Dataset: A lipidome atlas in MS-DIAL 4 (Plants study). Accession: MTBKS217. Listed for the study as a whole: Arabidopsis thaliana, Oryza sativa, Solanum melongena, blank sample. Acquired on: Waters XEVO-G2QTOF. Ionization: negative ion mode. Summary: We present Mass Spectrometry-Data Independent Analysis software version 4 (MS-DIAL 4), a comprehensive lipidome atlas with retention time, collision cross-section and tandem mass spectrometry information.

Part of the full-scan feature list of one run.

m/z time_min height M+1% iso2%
159.9760 10.74 4.5e2 - -
150.0696 10.74 4.4e2 - -
696.4631 10.74 3.0e2 - -
231.9345 10.75 4.1e2 - -
162.8940 10.75 2.7e2 - -
190.8866 10.76 3.1e2 - -
255.8208 10.77 3.0e2 - -
322.7156 10.78 3.8e2 - -
112.9865 10.78 2.5e2 - -
142.8829 10.79 3.8e2 - -
160.8931 10.79 2.5e2 - -
672.4726 10.79 3.6e2 - -
231.9313 10.79 3.5e2 - -
257.8175 10.79 2.8e2 - -
282.9159 10.79 2.7e2 - -
113.0009 10.80 2.7e2 - -
134.0342 10.81 2.8e2 - -
201.9594 10.81 3.1e2 - -
819.5259 10.82 3.4e2 - -
697.4768 10.82 3.2e2 - -
127.0521 10.82 2.9e2 - -
112.9835 10.83 2.6e2 - -
134.0376 10.83 3.1e2 - -
255.8244 10.83 2.7e2 - -
106.0423 10.84 5.0e2 - -
485.2898 10.84 4.2e2 - -
219.8479 10.84 3.0e2 - -
245.9510 10.84 4.8e2 - -
672.4680 10.85 5.7e2 - -
695.4724 10.85 4.9e2 65 -
951.5233 10.85 3.4e2 - -
201.9531 10.86 2.8e2 - -
136.0524 10.86 3.7e2 - -
123.0569 10.87 3.8e2 - -
669.4448 10.87 4.9e2 - -
160.9758 10.87 3.2e2 - -
124.0491 10.88 4.1e2 - -
195.8092 10.88 3.0e2 - -
142.8818 10.88 4.5e2 - -
190.8878 10.88 3.0e2 - -
